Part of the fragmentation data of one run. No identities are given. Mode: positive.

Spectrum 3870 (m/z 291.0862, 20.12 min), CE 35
139.004:100 123.035:97 165.045:46 151.024:24 272.944:22 266.205:13 147.090:9 124.023:4 140.095:4 166.123:3

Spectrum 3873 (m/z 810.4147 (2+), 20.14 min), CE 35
737.125:100 736.332:100 680.073:82 1164.486:28 801.744:27 722.600:26 788.092:24 1165.594:20 793.199:14 666.557:14

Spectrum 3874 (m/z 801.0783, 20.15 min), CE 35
337.073:100 339.037:44 275.053:28 303.009:23 338.131:17 321.034:17 782.933:14 319.050:12 277.038:11 465.075:8

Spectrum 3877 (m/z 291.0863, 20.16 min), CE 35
139.029:100 123.015:93 165.020:44 272.997:26 151.079:25 147.141:7 169.089:2 249.091:2 231.184:1 245.145:1

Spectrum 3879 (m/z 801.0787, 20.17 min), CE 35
337.058:100 339.007:38 275.134:20 303.007:17 320.997:16 782.888:15 319.095:13 338.089:13 465.122:8 277.093:8

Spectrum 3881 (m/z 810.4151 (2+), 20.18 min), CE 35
736.569:100 679.861:33 680.543:24 1164.472:20 788.098:17 737.569:15 801.825:14 722.634:13 1165.469:12 666.532:9

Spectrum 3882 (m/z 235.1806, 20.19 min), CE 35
86.077:100 87.117:6

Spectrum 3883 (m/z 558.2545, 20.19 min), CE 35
522.655:100 537.557:46 505.037:37 469.008:36 343.251:33 330.975:26 522.009:23 504.213:19 462.076:19 471.840:19

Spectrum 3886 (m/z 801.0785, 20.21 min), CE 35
336.992:100 339.058:40 275.048:19 303.038:16 782.925:14 321.093:14 338.151:11 319.028:11 465.092:9 277.063:8

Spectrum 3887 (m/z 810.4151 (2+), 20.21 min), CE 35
737.069:100 736.270:99 680.496:53 679.827:51 1164.373:35 1165.481:23 801.716:21 722.595:20 788.493:16 1065.374:15

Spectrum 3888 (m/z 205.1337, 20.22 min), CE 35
188.121:100 189.069:8

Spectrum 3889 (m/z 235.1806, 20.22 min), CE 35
86.041:100 87.099:54 166.166:10 151.096:1

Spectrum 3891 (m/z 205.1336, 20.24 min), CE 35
188.132:100 189.136:9

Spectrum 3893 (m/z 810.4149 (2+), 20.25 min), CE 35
736.555:100 680.515:29 679.754:27 1164.394:16 737.580:15 801.780:13 666.013:13 722.630:11 787.836:9 1165.502:9

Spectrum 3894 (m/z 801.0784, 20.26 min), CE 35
337.073:100 338.096:69 339.046:34 784.019:29 275.022:26 276.151:23 340.051:21 320.997:19 302.984:17 319.001:13

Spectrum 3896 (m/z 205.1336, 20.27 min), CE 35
188.089:100 189.107:12

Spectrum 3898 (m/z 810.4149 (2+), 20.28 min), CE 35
736.553:100 680.043:45 737.542:19 1164.423:17 802.016:14 666.009:12 722.581:12 1165.459:11 787.877:10 681.040:9

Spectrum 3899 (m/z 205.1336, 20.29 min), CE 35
189.098:100 188.269:6

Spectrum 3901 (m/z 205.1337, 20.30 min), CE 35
188.091:100 189.195:11

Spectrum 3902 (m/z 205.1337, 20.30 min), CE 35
188.146:100 189.134:10

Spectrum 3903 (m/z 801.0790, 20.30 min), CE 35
337.009:100 339.080:35 275.082:23 321.045:16 338.137:14 318.981:13 782.901:13 303.077:13 465.136:8 247.083:8

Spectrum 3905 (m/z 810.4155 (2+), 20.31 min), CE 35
736.664:100 680.048:54 801.997:33 1164.440:19 788.054:14 1165.469:10 722.407:10 1065.441:9 1221.535:9 665.863:9

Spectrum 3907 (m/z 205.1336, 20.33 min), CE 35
188.087:100 189.181:11

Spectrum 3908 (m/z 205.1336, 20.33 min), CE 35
188.128:100 189.137:10

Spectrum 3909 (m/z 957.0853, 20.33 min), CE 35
477.003:100 459.052:51 337.040:49 938.812:41 449.020:27 603.019:22 494.897:19 431.098:15 478.064:15 303.116:12

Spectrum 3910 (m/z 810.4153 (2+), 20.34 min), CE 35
737.151:100 736.301:80 680.082:74 1164.368:30 801.789:19 1165.478:19 666.088:18 681.043:16 788.520:16 787.825:15

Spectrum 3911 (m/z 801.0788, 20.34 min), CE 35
336.978:100 339.167:33 275.064:21 321.037:17 303.057:16 782.921:13 319.093:11 465.040:11 463.045:8 247.009:8

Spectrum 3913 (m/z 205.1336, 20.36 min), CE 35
188.089:100 189.156:10

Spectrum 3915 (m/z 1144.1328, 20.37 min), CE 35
956.918:100 957.916:8 938.959:4 1125.576:2 1090.862:2 1108.845:1

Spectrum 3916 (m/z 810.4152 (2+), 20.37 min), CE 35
736.394:100 680.047:86 736.994:65 801.791:63 1164.364:31 788.042:22 1165.521:21 722.542:18 1065.465:16 666.534:13

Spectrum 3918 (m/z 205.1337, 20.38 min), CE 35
188.112:100 189.113:11

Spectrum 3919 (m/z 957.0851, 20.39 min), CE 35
476.952:100 337.027:51 938.943:42 459.000:42 448.942:29 603.008:25 494.916:18 303.025:14 478.006:13 621.000:12

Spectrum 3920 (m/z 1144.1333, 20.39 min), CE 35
956.897:100 958.022:7 938.931:4 1090.933:2 1125.690:1 476.981:1 1108.796:1

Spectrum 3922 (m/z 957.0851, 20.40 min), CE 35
476.982:100 477.973:89 337.054:64 459.055:57 460.074:42 448.983:39 939.921:37 338.057:36 450.037:27 604.014:24

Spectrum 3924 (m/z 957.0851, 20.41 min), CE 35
476.953:100 337.045:47 938.851:42 459.026:38 449.032:33 603.038:23 494.968:18 478.032:14 431.034:13 303.077:13

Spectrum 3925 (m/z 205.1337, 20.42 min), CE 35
188.075:100 189.113:12

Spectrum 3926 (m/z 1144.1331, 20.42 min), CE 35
956.848:100 957.896:11 938.960:4 1090.654:2 1125.558:2 1108.762:1 477.104:1 494.951:1

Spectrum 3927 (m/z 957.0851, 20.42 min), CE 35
476.938:100 337.050:43 458.997:39 938.857:29 449.027:29 478.101:22 602.930:19 495.018:19 939.904:13 302.971:12

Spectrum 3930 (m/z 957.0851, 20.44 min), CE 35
476.947:100 336.983:50 458.950:37 449.022:33 938.901:30 494.834:19 478.063:18 602.982:18 303.066:13 620.982:12

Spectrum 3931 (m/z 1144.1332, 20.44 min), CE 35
956.935:100 958.009:5 938.959:4 1125.597:2 1090.728:2 1108.843:2 477.008:1 495.021:1

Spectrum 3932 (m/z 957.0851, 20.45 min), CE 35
476.975:100 337.060:42 449.020:33 938.899:32 459.004:31 494.912:22 478.020:18 602.956:14 939.986:12 431.014:11

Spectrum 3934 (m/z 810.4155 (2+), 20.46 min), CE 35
736.571:100 679.828:34 801.805:32 680.446:29 1164.473:20 722.637:15 1165.522:11 1221.521:9 665.844:9 1065.455:9

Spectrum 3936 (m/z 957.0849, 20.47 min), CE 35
476.936:100 337.023:39 449.038:34 458.981:32 938.835:27 494.898:18 477.945:15 602.992:13 275.088:10 620.940:10

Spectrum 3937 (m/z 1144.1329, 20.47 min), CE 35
956.895:100 958.026:11 938.906:5 1125.569:2 1090.828:2 1108.966:2 495.006:1

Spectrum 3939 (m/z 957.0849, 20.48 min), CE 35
477.024:100 337.064:34 449.026:29 939.011:27 459.019:24 494.939:23 477.973:18 275.070:12 602.937:11 303.156:9

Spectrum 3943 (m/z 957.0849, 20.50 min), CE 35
476.922:100 448.984:38 337.003:33 459.055:23 938.919:23 494.938:19 478.007:17 602.951:10 275.049:9 621.071:7

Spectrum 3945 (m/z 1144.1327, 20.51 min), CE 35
956.908:100 958.020:5 938.923:4 1090.917:1 1125.739:1 477.065:1 494.895:1

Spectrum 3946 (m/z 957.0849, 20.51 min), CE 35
477.014:100 478.004:74 337.053:42 449.023:40 449.999:30 939.704:22 459.021:22 494.999:19 338.064:18 460.017:17

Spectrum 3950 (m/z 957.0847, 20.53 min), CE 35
476.940:100 337.029:35 449.041:34 938.890:22 494.895:19 478.062:16 459.013:15 602.943:9 275.007:8 620.884:8

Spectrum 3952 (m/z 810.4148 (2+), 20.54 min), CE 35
736.670:100 680.046:52 801.741:31 1164.434:20 666.119:16 788.093:14 1165.474:11 802.446:10 1065.426:9 1221.472:8

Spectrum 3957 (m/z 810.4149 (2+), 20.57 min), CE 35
736.630:100 680.065:50 1164.379:17 788.023:15 737.600:15 722.628:13 666.203:13 1165.473:12 801.775:12 680.996:9

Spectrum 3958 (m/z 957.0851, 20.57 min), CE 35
476.931:100 449.057:37 337.089:36 459.029:21 494.905:17 938.888:14 603.109:14 275.111:9 621.018:8 303.066:7

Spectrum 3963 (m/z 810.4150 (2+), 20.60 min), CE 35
736.995:100 680.078:95 736.346:87 1164.391:32 788.301:27 801.865:25 722.612:22 666.033:20 1165.496:18 681.126:13

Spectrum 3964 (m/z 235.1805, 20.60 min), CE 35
86.038:100 87.077:54 166.090:9 218.178:1 151.081:1 194.945:1 227.042:1

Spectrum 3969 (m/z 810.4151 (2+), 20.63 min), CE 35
736.542:100 680.088:50 1164.513:21 737.458:18 788.096:18 722.618:14 801.771:14 666.092:12 1165.496:10 1221.448:9

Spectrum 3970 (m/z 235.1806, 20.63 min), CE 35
86.079:100 87.108:54 166.159:9 151.128:1

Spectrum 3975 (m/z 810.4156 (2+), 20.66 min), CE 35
737.081:100 736.310:87 680.043:79 1164.353:30 788.048:23 1165.497:19 801.983:15 681.013:14 723.144:13 722.354:12

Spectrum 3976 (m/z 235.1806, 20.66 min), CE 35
86.050:100 87.073:55 166.170:9 150.993:1 218.005:1 195.081:1

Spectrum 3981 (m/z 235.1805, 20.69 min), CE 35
86.054:100 87.076:61 166.090:9 151.155:1 218.081:1

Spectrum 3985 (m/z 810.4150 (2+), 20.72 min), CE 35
736.597:100 680.022:50 801.810:29 1164.368:19 737.661:17 788.079:17 1165.446:14 680.983:13 722.649:12 666.034:11

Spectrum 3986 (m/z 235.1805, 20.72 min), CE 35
86.067:100 87.093:55 166.034:8

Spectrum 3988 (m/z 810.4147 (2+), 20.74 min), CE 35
737.043:100 736.312:95 680.556:54 679.795:45 1164.461:29 788.045:22 1165.428:19 801.722:19 1065.482:15 665.872:13

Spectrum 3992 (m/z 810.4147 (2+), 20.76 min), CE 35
736.685:100 680.289:58 802.150:58 1164.465:18 737.505:17 1165.462:17 666.094:12 723.062:12 788.540:11 1221.475:8

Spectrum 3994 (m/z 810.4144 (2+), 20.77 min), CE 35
736.540:100 680.037:49 737.504:22 1164.404:18 788.051:16 801.761:15 666.055:12 681.102:10 1165.466:10 1065.424:9

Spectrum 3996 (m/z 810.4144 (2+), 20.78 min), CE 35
736.745:100 680.024:44 801.765:24 1164.401:15 788.022:14 1165.466:11 722.622:11 681.056:10 665.946:9 736.101:8

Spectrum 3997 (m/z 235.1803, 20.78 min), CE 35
86.049:100 87.048:6

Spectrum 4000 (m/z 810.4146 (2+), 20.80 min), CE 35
737.019:100 736.359:75 680.053:75 1164.394:30 722.587:23 666.042:22 801.712:20 681.002:17 1165.436:17 787.748:14

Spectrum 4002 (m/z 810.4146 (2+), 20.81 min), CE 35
736.301:100 680.029:81 736.912:79 801.909:53 1164.401:37 737.568:28 788.082:28 666.126:20 722.624:20 1165.535:19

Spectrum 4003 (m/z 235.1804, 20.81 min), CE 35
86.061:100 87.034:6

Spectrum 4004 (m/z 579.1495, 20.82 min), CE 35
409.022:100 426.950:81 561.030:54 453.126:44 291.059:44 435.140:31 301.087:28 289.000:25 411.113:21 247.142:20

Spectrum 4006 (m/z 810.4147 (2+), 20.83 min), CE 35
737.064:100 736.286:86 680.555:61 679.812:52 1164.419:34 788.110:28 801.859:23 1165.523:20 1065.477:14 723.081:14

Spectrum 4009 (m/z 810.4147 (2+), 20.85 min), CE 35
736.598:100 680.054:43 801.921:32 737.658:18 1164.470:17 788.057:16 666.126:12 1165.513:11 681.056:11 722.347:8

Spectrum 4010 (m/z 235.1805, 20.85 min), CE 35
86.040:100 87.066:59 166.153:9 151.141:2 218.130:1

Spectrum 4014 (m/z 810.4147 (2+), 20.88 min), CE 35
736.533:100 679.881:32 801.995:28 680.519:24 737.534:23 1164.452:18 666.046:12 722.660:11 1165.514:10 788.511:10

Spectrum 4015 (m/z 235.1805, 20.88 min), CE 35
86.067:100 87.056:52 166.062:9

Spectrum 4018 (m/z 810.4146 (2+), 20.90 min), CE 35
737.078:100 736.298:82 680.593:48 679.826:44 1164.432:27 788.243:22 801.747:19 1165.504:16 722.319:14 723.138:13

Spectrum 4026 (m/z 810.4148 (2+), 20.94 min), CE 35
736.590:100 680.477:31 679.817:27 737.589:22 1164.445:19 1165.510:14 801.935:13 722.614:12 788.629:12 1221.452:8

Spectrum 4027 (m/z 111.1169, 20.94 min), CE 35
68.987:100 90.544:7 83.148:4 99.339:3 55.012:3 57.102:1

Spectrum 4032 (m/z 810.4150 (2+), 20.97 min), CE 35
736.545:100 680.081:57 737.493:23 1164.461:21 666.120:15 722.598:12 1165.443:12 801.782:12 788.551:12 681.108:11

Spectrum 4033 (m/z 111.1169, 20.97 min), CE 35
69.021:100 90.533:9 83.107:4 99.460:3 55.060:2 57.110:1

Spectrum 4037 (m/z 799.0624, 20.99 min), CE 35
337.019:100 319.026:10 338.011:10 780.974:9 463.087:7 273.000:6 274.940:5 445.013:4 245.026:4 235.122:3

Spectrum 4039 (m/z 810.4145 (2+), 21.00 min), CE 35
736.977:100 736.349:91 802.122:71 679.821:55 680.433:52 1164.382:40 788.106:26 1165.477:25 722.625:21 1221.486:17

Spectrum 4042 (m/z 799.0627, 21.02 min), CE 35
337.027:100 319.055:12 337.972:12 780.923:10 463.020:7 273.006:5 235.046:4 245.035:4 444.993:4 275.045:3

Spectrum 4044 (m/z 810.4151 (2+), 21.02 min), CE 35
736.365:100 737.098:85 680.074:81 1164.421:35 788.102:25 801.760:22 1165.473:18 681.008:16 1221.488:14 666.525:14

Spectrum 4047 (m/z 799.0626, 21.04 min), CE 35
337.049:100 318.975:12 338.021:10 463.055:8 780.996:7 273.088:6 235.073:5 275.134:4 245.029:4 445.066:3

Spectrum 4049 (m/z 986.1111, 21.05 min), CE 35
798.939:100 780.900:5 337.062:3 800.022:3

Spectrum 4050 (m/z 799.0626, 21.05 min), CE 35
337.024:100 338.033:11 319.003:9 780.865:9 463.038:7 273.111:5 245.036:4 445.146:4 275.114:4 235.087:4

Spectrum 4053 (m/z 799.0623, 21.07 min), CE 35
337.021:100 319.009:10 338.145:10 780.929:8 463.034:7 273.035:5 445.051:4 245.045:4 235.126:4 275.094:3

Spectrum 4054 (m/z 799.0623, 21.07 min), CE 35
337.034:100 338.040:12 319.008:11 780.915:10 463.046:7 273.051:5 445.000:4 235.050:4 275.039:4 781.893:3

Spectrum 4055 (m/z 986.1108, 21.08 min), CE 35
798.909:100 780.981:5 337.110:3 799.852:2

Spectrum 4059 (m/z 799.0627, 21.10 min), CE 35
337.020:100 338.002:11 319.028:11 780.958:9 463.070:7 273.002:5 275.100:4 235.079:4 445.029:4 245.029:3

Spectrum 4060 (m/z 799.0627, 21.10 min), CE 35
337.006:100 338.100:13 319.005:12 780.896:8 462.996:7 273.089:6 245.025:4 445.022:4 275.046:4 235.072:4

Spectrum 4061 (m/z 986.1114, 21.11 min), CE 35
798.948:100 780.930:5 800.041:4 337.116:3

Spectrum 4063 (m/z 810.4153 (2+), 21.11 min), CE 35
736.280:100 736.981:86 801.906:68 679.813:50 680.439:42 1164.421:34 788.059:28 722.585:24 1165.467:21 1065.475:17

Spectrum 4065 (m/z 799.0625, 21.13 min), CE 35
336.997:100 338.051:12 780.872:10 319.026:10 463.008:8 273.037:5 275.042:4 445.006:4 235.035:4 781.953:4

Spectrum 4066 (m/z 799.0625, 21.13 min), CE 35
337.026:100 338.054:14 319.020:11 781.023:8 463.150:5 275.034:4 245.011:4 235.134:4 444.982:4 273.052:4

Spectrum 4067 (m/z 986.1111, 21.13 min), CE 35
798.967:100 780.982:5 337.064:3 799.861:2

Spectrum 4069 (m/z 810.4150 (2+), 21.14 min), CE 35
736.398:100 680.039:77 737.000:66 801.794:51 1164.476:30 788.120:24 722.620:20 1165.475:18 665.900:14 1221.482:14

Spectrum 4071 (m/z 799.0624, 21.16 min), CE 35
337.049:100 338.013:11 318.967:10 780.945:8 462.980:7 273.080:5 444.938:4 235.066:4 245.135:4 301.056:4

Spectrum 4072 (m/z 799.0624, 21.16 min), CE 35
337.058:100 338.057:13 780.925:9 319.006:9 462.977:6 273.066:5 444.985:4 275.020:4 245.072:4 235.063:3

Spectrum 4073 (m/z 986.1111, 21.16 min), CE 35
798.906:100 780.973:5 800.031:3 337.019:3

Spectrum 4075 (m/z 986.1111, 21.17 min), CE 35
799.986:100 798.974:23 337.120:6 782.028:6 798.325:5 969.099:3 968.431:2 338.211:1 671.372:1 915.689:1

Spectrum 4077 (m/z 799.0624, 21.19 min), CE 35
337.034:100 337.998:11 319.006:11 780.942:9 273.113:6 463.007:6 234.996:5 275.039:5 245.107:4 444.960:4

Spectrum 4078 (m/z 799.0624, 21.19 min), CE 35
337.028:100 338.072:13 319.029:9 780.967:8 463.060:7 272.997:5 275.071:5 245.099:4 445.019:4 234.998:3

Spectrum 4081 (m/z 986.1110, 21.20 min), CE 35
800.056:100 799.107:35 337.133:6 781.979:4 781.181:3 969.032:2 968.298:2 338.096:2

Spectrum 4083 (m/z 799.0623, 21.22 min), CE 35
337.030:100 338.062:11 319.012:11 780.942:8 463.052:7 273.046:6 275.179:5 445.060:4 235.090:3 245.079:3

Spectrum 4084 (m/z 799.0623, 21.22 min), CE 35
337.044:100 338.063:12 319.033:11 780.948:10 463.023:6 273.067:5 275.064:5 245.071:4 444.988:3 300.987:3

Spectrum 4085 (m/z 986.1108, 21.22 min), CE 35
798.925:100 780.983:5 337.033:3 799.950:2

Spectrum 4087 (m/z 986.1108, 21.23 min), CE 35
799.952:100 799.023:24 337.172:4 782.133:3 781.348:2 338.025:1 933.879:1

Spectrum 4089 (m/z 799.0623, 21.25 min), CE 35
336.995:100 338.108:13 319.047:11 780.875:10 463.023:7 273.010:6 275.137:5 245.047:4 235.057:4 444.990:4

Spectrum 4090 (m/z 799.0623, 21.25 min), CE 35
337.037:100 338.073:14 780.917:10 319.026:10 462.991:6 273.004:6 275.027:4 245.092:4 235.079:3 445.025:3

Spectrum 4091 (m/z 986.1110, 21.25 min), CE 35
798.909:100 780.901:5 337.086:3 799.959:1

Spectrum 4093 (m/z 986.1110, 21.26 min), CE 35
800.073:100 799.010:23 781.756:6 337.137:6 338.099:2 798.332:2

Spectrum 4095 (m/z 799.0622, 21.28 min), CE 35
337.040:100 319.043:12 780.892:10 338.075:10 462.974:8 273.027:6 275.061:4 444.977:4 245.009:4 782.044:3

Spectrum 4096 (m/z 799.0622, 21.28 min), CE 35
337.059:100 338.084:12 319.033:10 780.963:8 463.008:6 273.054:5 275.028:5 301.028:4 235.090:3 445.029:3

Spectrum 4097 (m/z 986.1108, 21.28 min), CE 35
798.944:100 781.014:5 337.068:3 799.865:2

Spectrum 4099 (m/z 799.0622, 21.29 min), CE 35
336.973:100 339.053:65 338.047:57 782.947:28 319.000:13 275.152:8 321.072:8 764.920:8 465.129:7 273.019:6

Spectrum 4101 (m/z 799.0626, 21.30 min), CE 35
337.027:100 780.909:11 318.995:11 338.071:11 463.060:6 273.004:5 275.068:4 444.991:4 245.156:4 235.101:3

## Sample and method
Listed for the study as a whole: Jatropha curcas, blank sample
Instrument: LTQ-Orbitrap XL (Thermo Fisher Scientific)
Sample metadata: tissue: fruit; organism: Jatropha curcas; dev stage: stage 4
Title: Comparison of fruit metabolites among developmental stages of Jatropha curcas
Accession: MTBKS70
